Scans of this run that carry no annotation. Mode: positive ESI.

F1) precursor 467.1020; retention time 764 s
76.0429  1
204.9240  1
266.9991  1
268.0124  1
279.1311  1
300.0608  1
302.0689  1
355.9289  1
369.0878  1
431.0865  1
432.0881  1
436.0876  1
465.1552  1
467.1017  100

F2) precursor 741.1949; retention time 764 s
149.0438  19
167.0549  20
225.0417  24
239.0941  20
285.0105  13
299.0609  100
300.0603  18
344.9776  17
355.0690  22
359.0264  23
415.0363  14
429.0883  16
430.0882  13
503.1077  22

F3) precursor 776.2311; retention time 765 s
223.0628  37
225.0420  61
266.9999  28
285.0106  67
297.0829  20
299.0612  68
300.0620  18
355.0686  76
359.0267  41
371.1016  100
372.1020  24
373.0977  17
429.0885  20
445.1189  33

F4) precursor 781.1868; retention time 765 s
223.0637  4
225.0414  4
285.0095  2
299.0645  4
300.0583  3
355.0688  3
356.0672  3
357.0694  3
371.1019  6
372.1020  5
373.0990  4
446.1211  3
447.1185  3
781.1871  100

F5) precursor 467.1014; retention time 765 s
134.0180  1
142.9012  1
173.9963  1
270.8587  1
275.1541  1
295.9000  1
301.0593  1
361.0268  1
363.8806  1
431.1037  1
434.1400  1
451.4632  1
463.9506  1
467.1009  100

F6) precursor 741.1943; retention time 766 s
149.0435  10
167.0537  17
225.0404  14
239.0959  17
281.0518  10
299.0617  100
300.0619  19
355.0685  13
359.0260  22
415.0403  10
429.0832  11
430.0843  13
503.1054  20
504.1026  14

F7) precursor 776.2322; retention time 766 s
223.0644  42
225.0440  53
226.0417  20
265.0209  24
266.9919  21
281.0482  26
285.0084  78
297.0890  21
299.0599  93
355.0696  100
356.0710  37
359.0302  74
371.1024  87
372.0981  25

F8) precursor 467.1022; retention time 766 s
223.0820  1
238.8743  1
361.0269  1
400.7644  1
419.0695  1
430.0827  1
431.0948  1
433.0917  1
439.2382  1
443.7214  1
445.1176  2
446.1274  2
465.1607  1
467.1019  100

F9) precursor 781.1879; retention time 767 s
285.0064  7
287.0338  3
299.0839  4
355.0705  7
356.0675  4
359.0283  4
371.0977  8
446.1188  4
561.9756  3
653.4720  4
777.4775  8
779.0406  3
779.4765  3
781.1855  100

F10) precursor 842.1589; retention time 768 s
190.8908  5
227.0376  7
240.1269  5
299.0630  6
346.9590  5
374.1033  6
447.0925  5
507.8370  5
582.1002  5
783.1693  5
839.1712  25
839.6967  6
840.1779  7
842.1581  100

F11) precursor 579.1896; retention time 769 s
80.9476  11
163.9117  8
167.0563  10
179.1008  8
208.9633  15
237.1474  11
238.9689  8
239.0939  11
267.1959  9
310.3047  8
324.2708  11
431.9898  9
491.4282  11
579.1872  100

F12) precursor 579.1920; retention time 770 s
82.9417  8
111.1118  8
151.0131  8
168.0533  13
190.0573  11
195.9911  12
200.8497  8
216.0046  10
246.1196  15
274.9574  11
291.8578  8
349.2645  10
577.4376  8
579.1935  100

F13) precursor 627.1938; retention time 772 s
208.0334  5
225.0427  10
227.0390  9
237.1241  6
285.8204  4
290.8292  4
291.1280  8
293.1231  4
302.8253  4
360.0243  4
373.1010  5
499.3843  4
625.4590  4
627.1944  100

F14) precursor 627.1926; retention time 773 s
225.0402  9
225.0664  2
226.0419  4
227.0405  3
291.1230  3
292.1276  3
293.1295  2
357.0703  3
372.1056  2
373.0972  4
374.0978  2
624.2397  2
625.2319  5
627.1937  100

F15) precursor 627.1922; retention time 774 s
225.0399  2
226.0366  2
227.0412  4
237.1115  2
291.1258  2
294.1251  2
371.1036  3
373.0765  2
373.1013  3
446.1323  2
624.2327  3
625.1530  2
625.2379  6
627.1928  100

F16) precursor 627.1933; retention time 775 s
137.0627  6
190.9007  13
192.9979  6
194.0215  5
223.0726  7
227.0272  14
293.1265  5
373.1031  5
505.1003  6
607.3935  9
623.2312  6
625.2025  6
625.2343  6
627.1932  100

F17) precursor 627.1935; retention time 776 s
93.0555  12
190.9082  15
191.0524  12
223.0586  20
225.0385  11
281.0565  17
284.8214  13
372.0970  13
373.0888  16
505.0836  22
505.1136  21
625.2006  16
625.2332  12
627.1910  100

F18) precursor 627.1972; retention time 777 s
80.9450  13
108.0859  15
225.0421  20
227.0053  10
302.8180  9
322.2628  15
346.9852  9
369.8071  10
429.0843  12
447.1094  10
457.2375  11
474.3276  13
505.1020  14
627.1905  100

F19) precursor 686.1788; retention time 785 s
223.0607  41
225.0455  85
226.0413  22
281.0537  42
285.0089  33
286.0124  16
297.0818  23
299.0609  100
300.0571  18
355.0706  47
356.0663  19
371.1017  60
429.0840  17
686.1743  18

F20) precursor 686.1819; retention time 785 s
223.0625  66
225.0431  66
281.0501  25
285.0077  33
297.0843  41
299.0607  63
355.0701  66
356.0707  22
359.0312  33
371.1004  88
372.1021  24
373.0969  20
429.0865  31
686.1820  100

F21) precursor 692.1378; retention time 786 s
211.0143  9
223.0620  9
224.0637  8
225.0425  28
226.0454  8
227.0369  8
299.0673  17
300.0668  10
301.0623  13
357.0771  13
359.0591  8
372.0941  13
430.0813  8
692.1382  100

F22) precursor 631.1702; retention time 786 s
223.0649  16
225.0524  9
282.0529  10
286.0130  9
287.0133  8
299.0596  13
299.0908  8
300.0654  10
301.0590  14
371.0964  8
371.1194  12
372.1030  11
374.0994  9
631.1702  100

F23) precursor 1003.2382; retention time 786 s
191.0031  13
283.0156  11
285.0060  23
341.0174  11
355.0700  35
356.0641  18
371.1005  14
372.1055  39
374.1121  15
445.1250  19
446.1199  16
447.1128  16
935.4411  14
1003.2451  100

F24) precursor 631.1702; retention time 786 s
223.0637  5
225.0471  6
285.0105  3
299.0568  3
301.0591  3
355.0736  3
356.0696  3
357.0719  5
371.1014  6
372.1024  4
373.1002  10
374.0966  4
447.1204  4
631.1705  100

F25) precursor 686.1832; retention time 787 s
223.0654  65
225.0402  42
285.0129  40
297.0741  25
299.0605  65
300.0604  25
355.0656  96
356.0697  52
357.0671  20
371.1005  100
372.0985  42
373.0884  28
429.0935  31
686.1796  31

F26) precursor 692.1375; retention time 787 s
111.0676  7
190.8988  13
223.0709  7
227.0377  11
268.9962  16
272.1993  7
287.0224  9
298.0967  7
299.0603  11
357.0678  9
631.1738  13
633.1731  7
689.4859  9
692.1302  100

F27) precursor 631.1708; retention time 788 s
223.0621  9
224.0658  6
225.0613  4
300.0601  4
301.0589  4
355.0735  4
356.0662  3
357.0597  6
371.1004  11
372.1000  8
373.1011  17
447.1171  6
587.5543  4
631.1701  100

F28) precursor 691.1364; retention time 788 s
223.0626  8
225.0435  19
226.0487  5
227.0387  5
267.9968  7
285.0143  9
297.0757  5
299.0675  13
300.0578  10
355.0701  10
357.0661  16
372.0988  7
373.1034  15
691.1380  100

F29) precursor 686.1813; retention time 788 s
223.0623  41
225.0428  79
266.9957  35
281.0504  15
285.0098  24
297.0782  20
299.0599  100
300.0633  24
301.0584  15
355.0695  54
356.0931  14
357.0644  20
371.1003  66
372.0982  28

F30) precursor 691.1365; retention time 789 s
223.0611  9
224.0592  6
225.0483  9
286.0114  6
299.0563  10
301.0577  8
355.0682  9
356.0735  5
357.0686  8
371.1022  8
372.1022  8
373.0999  12
688.1804  5
691.1381  100

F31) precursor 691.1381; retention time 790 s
223.0618  9
224.0677  9
225.0415  13
297.0806  12
299.0621  17
300.0667  6
301.0570  10
355.0682  10
357.0708  9
371.0980  10
372.1067  10
373.1005  11
689.1850  7
691.1397  100

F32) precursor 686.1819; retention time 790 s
209.0112  30
223.0626  68
225.0413  86
266.9957  25
281.0533  24
283.0308  22
297.0861  30
299.0618  100
300.0627  28
355.0686  65
356.0715  41
359.0262  23
371.0998  61
372.0994  28

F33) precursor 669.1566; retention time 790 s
223.0653  20
224.0584  12
225.0466  15
267.0031  20
285.0078  25
297.0811  17
299.0640  41
300.0591  17
301.0573  17
303.0257  14
355.0736  100
356.0654  30
357.0685  21
371.1010  35

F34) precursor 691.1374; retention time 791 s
190.8994  7
223.0627  19
225.0440  18
227.0352  13
298.0748  10
299.0668  12
300.0637  12
301.0540  9
355.0684  18
357.0657  16
371.1016  11
373.1015  13
430.0948  9
691.1332  100

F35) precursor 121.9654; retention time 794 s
121.9652  100
122.0252  6
122.0723  5
122.0945  3

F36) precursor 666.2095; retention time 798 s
207.0289  24
223.0588  34
225.0451  96
226.0354  28
227.0423  36
261.0892  38
281.0533  29
299.0617  96
301.0616  30
355.0661  54
633.1567  33
649.1821  78
650.1823  56
666.2137  100

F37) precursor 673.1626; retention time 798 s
75.0419  6
140.0244  6
211.0471  6
225.0437  7
226.0486  9
240.0943  7
351.0049  7
356.0775  6
489.0376  8
669.9398  11
670.6471  7
670.8403  7
671.1642  100
671.5749  6

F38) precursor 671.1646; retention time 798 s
168.0553  6
209.0307  6
223.0632  5
225.0475  7
226.0395  7
285.0131  10
299.0617  7
356.0643  6
447.1255  5
635.1647  8
651.1750  9
668.2075  16
669.1967  5
671.1665  100

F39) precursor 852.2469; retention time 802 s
167.0535  24
223.0665  37
225.0420  67
266.9971  27
285.0114  53
299.0606  85
355.0684  76
356.0688  22
359.0302  32
371.1016  100
372.1053  38
429.0869  21
445.1178  45
446.1254  25

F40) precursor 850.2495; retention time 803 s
223.0629  25
225.0419  55
281.0503  22
285.0105  67
299.0625  77
300.0627  24
355.0706  100
356.0694  36
357.0672  22
359.0262  40
371.0998  73
372.1036  31
373.0942  20
445.1175  42

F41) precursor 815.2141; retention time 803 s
149.0433  29
167.0551  29
221.0839  22
225.0492  24
239.0944  37
281.0522  31
283.0321  23
285.0093  61
299.0602  100
355.0701  94
356.0729  55
359.0261  42
429.0909  22
504.1118  21

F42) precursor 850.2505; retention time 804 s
223.0649  18
225.0430  55
281.0525  23
283.0301  23
285.0095  55
299.0621  81
300.0562  19
301.0676  20
355.0698  100
356.0722  34
359.0291  50
371.1012  77
372.1015  29
445.1182  46

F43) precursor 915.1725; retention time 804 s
149.0419  11
167.0552  11
215.9947  12
223.0600  12
247.9311  10
299.0673  10
321.9239  13
355.0687  9
361.0349  10
477.0028  11
855.2145  13
856.2109  14
857.1958  14
915.1799  100

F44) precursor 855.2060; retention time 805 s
285.0083  6
298.0818  4
299.0617  10
300.0651  4
301.0522  6
355.0696  6
357.0666  7
371.0996  14
372.1021  7
373.0963  12
445.1148  6
446.1233  7
503.1187  4
855.2069  100

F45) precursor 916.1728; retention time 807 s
204.1763  9
245.9374  14
247.9304  10
250.9119  11
355.0632  9
359.0458  8
420.9935  8
453.9487  10
491.0609  14
581.1039  18
653.1265  9
677.9578  12
789.9935  15
916.1720  100

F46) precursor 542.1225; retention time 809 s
80.9447  4
149.0441  4
168.0574  5
209.0774  5
253.9820  7
265.0086  6
286.0134  4
299.0599  9
300.0566  7
301.0597  19
333.1656  4
424.9368  4
506.1067  5
542.1234  100

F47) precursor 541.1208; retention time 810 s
149.0458  2
167.0574  2
283.0530  2
299.0620  4
300.0647  2
301.0583  4
302.0574  2
417.0319  2
505.1031  5
506.1022  3
507.1068  1
521.1369  2
538.1672  2
541.1205  100

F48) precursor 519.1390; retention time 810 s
149.0432  20
167.0583  16
225.0433  18
239.0701  8
239.0933  19
265.0137  10
266.9952  9
299.0634  100
300.0661  14
301.0699  10
344.9766  24
415.0332  23
416.0393  10
459.2182  10

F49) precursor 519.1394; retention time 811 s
149.0423  16
167.0551  18
223.0623  13
225.0427  9
239.0942  12
281.0492  11
299.0609  100
300.0626  24
301.0629  18
344.9778  15
415.0336  26
416.0367  12
417.0336  9
503.1017  19

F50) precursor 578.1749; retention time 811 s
149.0501  23
167.0507  18
225.0411  27
239.0994  29
283.0356  16
299.0632  100
300.0652  45
301.0602  15
344.9735  39
415.0228  29
503.1089  48
504.1087  28
519.1337  18
521.1337  20

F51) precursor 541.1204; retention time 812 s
240.0944  1
283.0536  1
299.0629  2
300.0607  1
301.0602  2
302.0651  1
417.0319  1
505.1070  2
506.1045  1
521.1356  1
522.1412  1
538.1552  1
539.1605  1
541.1214  100

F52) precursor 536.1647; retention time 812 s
167.0574  25
225.0450  11
281.0512  13
283.0286  13
299.0616  100
300.0616  28
301.0621  13
344.9724  21
359.0275  12
415.0327  26
503.1056  25
504.1115  15
519.1363  26
520.1376  14

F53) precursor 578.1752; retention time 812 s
167.0523  63
215.9998  16
223.0619  20
225.0398  18
240.8833  18
281.0524  41
282.0504  23
299.0584  100
300.0571  20
326.9572  20
345.9740  19
503.1111  26
519.1419  41
521.1292  17

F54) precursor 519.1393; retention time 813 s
149.0423  15
167.0560  44
223.0653  16
225.0442  21
239.0939  16
281.0507  24
299.0629  100
300.0585  31
301.0558  34
344.9782  19
359.0316  31
415.0365  44
503.1055  34
504.1137  21

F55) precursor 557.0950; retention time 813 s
173.1192  13
216.0004  12
282.2508  9
362.9900  9
371.3308  9
409.0041  9
409.2437  12
417.2160  9
429.0156  9
437.2154  9
473.9816  11
554.5511  14
555.3279  9
557.0938  100

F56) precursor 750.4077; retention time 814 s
219.0928  7
447.1502  7
471.1484  6
474.1718  6
487.1819  6
489.1787  8
693.3254  6
693.3559  10
695.3453  9
709.3818  100
710.3918  31
711.3804  38
712.3750  10
712.4019  11

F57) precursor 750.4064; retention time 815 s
219.0988  4
331.1448  8
387.2119  7
471.1532  5
653.3212  3
693.3492  15
694.3472  10
695.3552  8
709.3802  100
710.3849  27
711.3783  42
712.3816  9
750.3997  4

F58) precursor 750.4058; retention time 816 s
331.1427  6
387.2054  4
471.1434  12
473.1577  4
487.1859  5
693.3522  19
694.3558  8
695.3492  13
696.3485  4
709.3787  100
710.3817  39
711.3799  44
712.3848  17
713.3835  5

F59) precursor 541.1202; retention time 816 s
171.0268  7
190.9075  6
214.7938  7
283.2818  9
290.0239  11
299.0656  9
346.9725  5
381.1646  5
481.1975  6
505.0999  12
506.1102  5
527.1590  8
538.2541  6
541.1179  100

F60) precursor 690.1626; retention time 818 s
149.0463  34
225.0456  45
239.0937  53
299.0610  29
301.0598  37
359.0271  39
361.0242  100
362.0241  35
430.0904  32
431.0842  66
432.0808  42
687.2018  91
688.1952  42
690.1562  43

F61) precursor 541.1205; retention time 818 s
156.9943  9
175.9496  10
181.0459  6
195.0089  7
227.0527  7
267.9948  8
283.0434  10
301.0684  7
371.1593  8
382.8009  7
416.0463  6
522.1332  7
524.1183  11
541.1233  100

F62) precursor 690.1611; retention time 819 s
167.0549  29
225.0414  41
239.0939  44
240.0936  30
301.0630  28
357.0662  29
359.0279  41
361.0302  59
430.0859  29
431.0870  62
432.0855  46
687.2042  100
688.2034  55
690.1645  59

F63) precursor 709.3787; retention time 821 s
133.1029  12
182.9717  13
211.0448  23
238.1136  16
331.1520  23
349.0821  12
418.9818  12
579.9989  12
678.3011  12
693.3513  23
695.3599  16
706.0089  13
706.1390  24
709.3846  100

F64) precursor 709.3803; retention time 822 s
261.0420  9
265.1937  9
294.2750  10
323.1149  10
331.1439  14
410.2381  9
495.7954  9
632.6213  11
653.3546  10
678.3156  13
693.3465  22
694.3512  12
706.1339  50
709.3774  100

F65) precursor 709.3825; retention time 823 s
90.9801  5
149.0477  6
168.1050  5
225.0476  9
239.0865  5
271.0934  5
282.0804  6
333.0625  7
357.0734  5
523.2138  5
637.2838  8
654.3306  5
693.3411  15
709.3795  100

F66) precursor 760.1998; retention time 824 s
223.0679  55
225.0435  88
281.0473  22
283.0347  24
285.0107  37
297.0828  22
299.0610  100
300.0638  32
355.0689  66
356.0731  37
359.0271  27
371.0977  64
430.0938  24
760.2037  69

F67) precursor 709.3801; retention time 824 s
208.9265  10
209.1223  12
219.0911  21
220.0953  17
281.0463  15
299.0593  19
315.1217  10
387.1841  10
471.1541  10
487.1643  11
579.9820  20
693.3395  11
695.3460  14
709.3800  100

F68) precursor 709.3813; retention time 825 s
92.0546  8
167.0865  9
219.0969  14
297.0145  7
331.1463  15
337.9032  7
407.0663  7
421.9799  7
431.0120  8
471.1422  10
523.2092  7
693.3436  15
695.3506  16
709.3790  100

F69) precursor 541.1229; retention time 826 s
173.1326  8
204.9146  9
215.9820  9
299.0429  13
300.0635  9
301.0673  9
352.9793  13
364.9836  10
366.7775  8
368.1506  8
417.0285  14
506.1007  17
538.5402  22
541.1224  100

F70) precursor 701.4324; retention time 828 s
223.0595  7
225.0434  14
285.0045  8
287.0067  8
297.0806  5
355.0614  6
359.0290  15
371.1019  16
372.1064  9
373.0949  14
445.1236  13
645.3710  100
646.3695  45
647.3734  17

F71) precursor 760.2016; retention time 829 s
223.0641  36
225.0421  66
283.0270  12
285.0083  23
297.0823  26
299.0612  71
300.0665  17
355.0688  33
371.1001  100
372.1017  27
373.0956  12
429.0922  16
445.1179  14
760.2034  49

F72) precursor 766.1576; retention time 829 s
225.0430  54
227.0401  48
285.0151  27
299.0615  39
300.0619  56
301.0616  60
356.0638  38
357.0649  39
359.0303  28
361.0307  26
372.1026  40
373.1013  45
447.1218  26
766.1562  100

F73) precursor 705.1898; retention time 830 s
223.0654  6
225.0456  9
299.0665  8
300.0629  9
355.0701  9
356.0740  7
357.0695  15
371.1014  20
373.1005  20
374.0939  7
447.1208  8
645.3682  25
646.3705  18
705.1893  100

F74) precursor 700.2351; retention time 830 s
223.0656  31
225.0423  55
266.9997  34
285.0126  43
297.0816  35
299.0611  93
355.0717  64
356.0718  23
359.0282  29
371.1011  100
372.1006  34
445.1124  30
645.3671  35
646.3726  20

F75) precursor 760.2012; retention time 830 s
223.0667  48
225.0430  100
226.0432  35
265.0281  27
266.9901  28
281.0514  30
285.0055  52
299.0591  92
355.0701  86
356.0689  30
371.1051  75
429.0890  36
445.1196  28
760.1951  36

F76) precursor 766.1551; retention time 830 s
223.0606  21
225.0551  24
285.0048  11
299.0519  12
301.0540  17
355.0724  17
357.0849  10
373.1097  22
432.0821  12
705.1942  39
706.1998  19
707.1810  15
762.1962  11
766.1604  100

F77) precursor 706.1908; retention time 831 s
225.0424  22
281.0533  9
286.0099  9
288.0121  7
299.0747  10
300.0636  11
355.0661  11
361.0169  8
371.1013  8
373.0951  22
374.0998  11
431.0872  10
646.3669  20
706.1891  100

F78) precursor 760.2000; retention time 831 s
223.0622  54
224.0640  18
225.0424  100
266.9980  19
285.0116  62
297.0793  28
299.0604  52
300.0645  29
355.0648  66
356.0683  29
357.0668  22
371.1015  96
429.0864  28
445.1169  40

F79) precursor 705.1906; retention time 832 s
149.0431  5
223.0595  5
225.0443  11
285.0106  7
299.0647  10
301.0636  8
356.0717  14
357.0657  8
371.0971  15
372.1019  25
373.1043  22
430.0890  6
446.1249  12
705.1899  100

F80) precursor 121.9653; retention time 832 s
98.9475  4
121.9649  100

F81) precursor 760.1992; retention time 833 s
223.0643  38
225.0412  44
227.0217  13
281.0530  13
285.0090  19
297.0818  23
299.0622  58
355.0698  44
356.0671  23
371.1021  100
372.1006  37
373.0977  22
429.0886  18
760.2007  19

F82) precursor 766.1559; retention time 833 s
223.0608  19
224.0649  15
225.0444  25
226.0441  14
227.0391  19
286.0108  14
287.0021  14
299.0655  35
301.0596  16
355.0697  13
356.0728  16
373.0982  15
374.0956  16
766.1531  100

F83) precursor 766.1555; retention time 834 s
223.0618  7
225.0457  10
269.0041  8
299.0771  6
300.0715  5
355.0631  5
357.0661  9
358.0742  8
371.1049  23
373.0942  18
374.1069  9
763.1904  5
763.4944  16
766.1541  100

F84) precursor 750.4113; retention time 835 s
178.0595  5
191.1527  5
270.0989  9
299.0152  6
331.1407  7
471.1508  7
631.5563  5
653.3292  5
678.3397  6
693.3472  18
709.3808  100
710.3812  25
711.3777  38
712.3860  14

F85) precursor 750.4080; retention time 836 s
148.1200  7
219.0925  9
237.0467  7
253.0701  11
431.1395  8
520.2394  7
656.3312  7
693.3468  28
694.3611  8
709.3800  100
710.3616  15
710.3962  25
711.3844  57
712.3768  20

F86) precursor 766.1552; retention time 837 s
148.9927  17
167.0500  20
225.0396  17
227.0379  20
251.9721  16
272.8259  17
371.0994  31
373.0892  30
374.0984  27
454.2253  16
574.4939  17
747.5370  24
762.1738  18
766.1552  100

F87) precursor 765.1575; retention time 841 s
115.0770  12
188.0806  13
225.0433  21
263.1045  14
266.0237  11
295.8908  15
297.0773  11
340.6964  11
356.0667  12
423.1300  11
431.0948  14
762.2296  12
762.5170  13
765.1514  100

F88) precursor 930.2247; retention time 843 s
167.0596  13
225.0420  10
285.0171  12
287.0067  15
299.0576  15
300.0568  8
355.0698  11
356.0737  10
357.0714  9
372.1024  13
373.1024  11
374.1022  10
447.1104  10
930.2238  100

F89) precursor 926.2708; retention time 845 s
225.0445  25
281.0499  24
285.0095  49
299.0590  43
300.0621  21
355.0705  71
356.0728  33
357.0667  20
359.0293  28
371.0993  100
445.1253  41
446.1198  27
922.0127  61
923.0062  23

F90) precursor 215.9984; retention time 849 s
87.9756  100
146.9263  14
173.9657  5
173.9938  42
174.1012  11
190.0497  7
197.1585  9

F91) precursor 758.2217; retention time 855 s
149.0443  43
167.0558  32
225.0417  54
239.0929  42
281.0491  22
285.0089  29
295.1030  18
299.0608  100
341.0224  18
359.0266  42
429.0841  37
503.1099  41
505.1060  20
758.2209  42

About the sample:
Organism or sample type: Citrus sinensis
Acquired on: maXis 4G
Study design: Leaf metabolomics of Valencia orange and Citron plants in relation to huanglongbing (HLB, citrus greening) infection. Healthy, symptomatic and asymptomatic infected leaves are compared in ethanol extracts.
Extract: ethanol
Strain: Valencia orange
Material: leaf
Study: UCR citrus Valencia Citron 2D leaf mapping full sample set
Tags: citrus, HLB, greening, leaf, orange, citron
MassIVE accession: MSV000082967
